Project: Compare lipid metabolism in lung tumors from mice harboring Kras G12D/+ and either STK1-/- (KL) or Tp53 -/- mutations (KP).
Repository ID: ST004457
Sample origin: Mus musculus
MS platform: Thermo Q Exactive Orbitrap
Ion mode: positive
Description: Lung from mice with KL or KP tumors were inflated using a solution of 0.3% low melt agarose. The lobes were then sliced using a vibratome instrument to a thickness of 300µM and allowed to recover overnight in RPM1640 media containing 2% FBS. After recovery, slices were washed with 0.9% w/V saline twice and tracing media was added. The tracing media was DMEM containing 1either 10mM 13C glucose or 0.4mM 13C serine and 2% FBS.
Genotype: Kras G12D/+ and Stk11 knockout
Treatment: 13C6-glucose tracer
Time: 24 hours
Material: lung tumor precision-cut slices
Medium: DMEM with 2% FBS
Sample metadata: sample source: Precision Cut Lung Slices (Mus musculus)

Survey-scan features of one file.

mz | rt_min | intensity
716.531 | 8.53 | 2.1e6
721.487 | 8.53 | 2.0e6
543.419 | 8.57 | 3.0e6
678.471 | 8.60 | 1.3e6
672.505 | 8.66 | 1.4e6
530.358 | 8.76 | 1.1e6
830.554 | 8.77 | 1.9e6
508.376 | 8.78 | 3.6e6
565.400 | 8.79 | 2.8e6
538.387 | 8.80 | 2.0e6
809.678 | 8.80 | 1.3e6
508.412 | 8.81 | 2.6e6
510.392 | 8.82 | 3.5e6
699.497 | 8.87 | 1.1e6
501.371 | 8.89 | 2.3e6
654.332 | 8.95 | 1.5e6
637.305 | 8.95 | 1.0e6
828.539 | 9.00 | 1.8e6
731.570 | 9.15 | 1.0e6
793.627 | 9.23 | 2.0e6
771.645 | 9.24 | 3.0e6
552.402 | 9.27 | 1.8e6
600.353 | 9.28 | 9.9e5
790.559 | 9.30 | 4.7e6
812.543 | 9.30 | 1.1e6
578.418 | 9.40 | 9.8e5
788.544 | 9.52 | 4.8e6
508.436 | 9.53 | 1.1e6
557.209 | 9.60 | 3.4e6
838.559 | 9.64 | 1.2e6
823.657 | 9.69 | 2.3e6
604.433 | 9.69 | 1.3e6
622.444 | 9.71 | 4.3e6
536.407 | 9.71 | 9.4e5
538.423 | 9.77 | 1.1e6
814.559 | 9.78 | 2.0e6
761.591 | 9.78 | 1.0e6
748.549 | 9.79 | 2.0e6
803.543 | 9.83 | 3.1e6
606.476 | 9.84 | 4.1e6
902.719 | 9.92 | 1.1e6
620.491 | 10.05 | 1.0e6
711.646 | 10.09 | 1.0e6
862.624 | 10.10 | 2.4e6
759.929 | 10.10 | 1.3e6
1518.852 | 10.10 | 1.0e6
657.234 | 10.11 | 4.3e6
510.451 | 10.11 | 3.3e6
1540.834 | 10.11 | 1.2e6
710.496 | 10.12 | 3.9e6
715.451 | 10.12 | 2.5e6
524.466 | 10.12 | 2.1e6
580.433 | 10.13 | 2.8e6
693.469 | 10.13 | 2.5e6
697.511 | 10.17 | 1.4e6
694.501 | 10.17 | 1.4e6
777.573 | 10.18 | 1.1e6
822.564 | 10.20 | 2.8e6
775.490 | 10.20 | 2.3e6
810.527 | 10.20 | 2.0e6
815.483 | 10.20 | 1.3e6
793.501 | 10.20 | 1.2e6
606.449 | 10.23 | 6.0e6
609.458 | 10.23 | 1.0e6
545.456 | 10.24 | 2.8e6
734.496 | 10.24 | 1.2e6
816.574 | 10.24 | 9.4e5
746.532 | 10.25 | 6.1e6
774.564 | 10.25 | 3.3e6
814.558 | 10.25 | 2.5e6
722.532 | 10.25 | 1.1e6
727.490 | 10.25 | 1.0e6
820.547 | 10.26 | 5.3e6
798.563 | 10.27 | 3.7e6
741.467 | 10.28 | 2.8e6
697.657 | 10.30 | 3.5e6
595.471 | 10.30 | 2.1e6
784.512 | 10.30 | 1.4e6
767.484 | 10.30 | 9.1e5
737.515 | 10.31 | 4.4e6
841.641 | 10.31 | 9.6e5
719.485 | 10.32 | 6.7e6
893.323 | 10.32 | 1.1e6
889.498 | 10.33 | 3.6e6
760.512 | 10.33 | 1.2e6
867.516 | 10.33 | 8.1e6
796.548 | 10.33 | 7.8e6
831.495 | 10.33 | 5.9e6
550.481 | 10.33 | 2.6e6
890.562 | 10.33 | 2.6e6
571.471 | 10.33 | 2.5e6
855.525 | 10.33 | 2.3e6
898.542 | 10.33 | 1.1e6
873.536 | 10.33 | 1.1e6
825.506 | 10.36 | 8.7e6
843.517 | 10.36 | 4.2e6
669.539 | 10.36 | 1.6e6
865.498 | 10.36 | 1.5e6
673.552 | 10.36 | 1.0e6
860.543 | 10.37 | 7.9e6
650.475 | 10.37 | 7.6e6
653.485 | 10.37 | 6.2e6
661.512 | 10.37 | 3.9e6
536.467 | 10.37 | 2.9e6
807.495 | 10.37 | 2.7e6
665.525 | 10.37 | 2.4e6
657.498 | 10.37 | 2.3e6
658.502 | 10.37 | 1.7e6
831.525 | 10.37 | 1.5e6
656.495 | 10.37 | 1.5e6
850.541 | 10.37 | 1.3e6
866.563 | 10.37 | 1.2e6
659.505 | 10.38 | 3.2e6
590.478 | 10.38 | 2.4e6
585.240 | 10.39 | 1.1e7
819.517 | 10.39 | 6.8e6
783.495 | 10.39 | 5.3e6
752.507 | 10.39 | 1.9e6
807.526 | 10.39 | 1.8e6
842.563 | 10.39 | 1.4e6
775.556 | 10.39 | 1.2e6
841.498 | 10.40 | 3.0e6
756.517 | 10.40 | 2.2e6
992.739 | 10.41 | 1.5e6
535.472 | 10.42 | 2.5e6
735.495 | 10.42 | 2.4e6
788.543 | 10.42 | 2.3e6
547.519 | 10.42 | 9.6e5
621.487 | 10.43 | 4.7e6
753.506 | 10.43 | 4.6e6
810.527 | 10.43 | 4.5e6
793.500 | 10.43 | 2.6e6
771.517 | 10.43 | 2.2e6
540.503 | 10.44 | 5.2e6
973.786 | 10.44 | 2.1e6
847.748 | 10.45 | 7.7e6
729.543 | 10.45 | 1.5e6
971.779 | 10.46 | 9.4e6
844.738 | 10.46 | 7.0e6
673.527 | 10.46 | 6.0e6
968.769 | 10.46 | 5.9e6
799.567 | 10.46 | 1.5e6
776.579 | 10.46 | 1.4e6
685.479 | 10.46 | 1.2e6
1511.976 | 10.46 | 1.1e6
1489.995 | 10.46 | 1.1e6
721.500 | 10.46 | 1.0e6
767.482 | 10.46 | 5.1e6
632.464 | 10.46 | 3.7e6
874.543 | 10.46 | 3.7e6
600.497 | 10.46 | 2.0e6
644.509 | 10.46 | 1.5e6
635.474 | 10.46 | 1.3e6
857.516 | 10.47 | 2.6e6
599.493 | 10.47 | 1.0e6
851.521 | 10.48 | 1.9e6
970.776 | 10.48 | 1.8e6
788.675 | 10.48 | 1.0e6
869.534 | 10.48 | 9.6e5
768.547 | 10.49 | 1.1e6
849.754 | 10.50 | 1.6e6
924.559 | 10.50 | 1.5e6
748.548 | 10.51 | 7.5e6
972.783 | 10.51 | 6.0e6
885.546 | 10.51 | 2.1e6
695.502 | 10.51 | 1.4e6
833.515 | 10.51 | 1.2e6
778.522 | 10.53 | 1.4e6
1439.979 | 10.53 | 1.0e6
717.467 | 10.53 | 3.5e6
876.559 | 10.53 | 2.1e6
859.532 | 10.53 | 1.4e6
780.515 | 10.53 | 1.3e6
552.569 | 10.53 | 1.1e6
1411.946 | 10.53 | 9.9e5
536.515 | 10.54 | 8.3e6
534.508 | 10.54 | 7.9e6
538.522 | 10.54 | 6.7e6
532.502 | 10.54 | 4.8e6
718.532 | 10.54 | 4.8e6
546.549 | 10.54 | 4.1e6
540.528 | 10.54 | 4.0e6
533.505 | 10.54 | 4.0e6
548.555 | 10.54 | 3.7e6
544.542 | 10.54 | 3.6e6
701.506 | 10.54 | 3.0e6
531.498 | 10.54 | 2.9e6
530.495 | 10.54 | 2.5e6
550.562 | 10.54 | 2.3e6
1389.964 | 10.54 | 2.2e6
728.565 | 10.54 | 2.2e6
529.491 | 10.54 | 1.9e6
709.532 | 10.54 | 1.3e6
724.552 | 10.54 | 1.2e6
732.578 | 10.54 | 1.1e6
740.605 | 10.54 | 1.0e6
1395.984 | 10.54 | 9.9e5
707.525 | 10.54 | 9.8e5
542.535 | 10.55 | 3.3e6
726.558 | 10.55 | 1.7e6
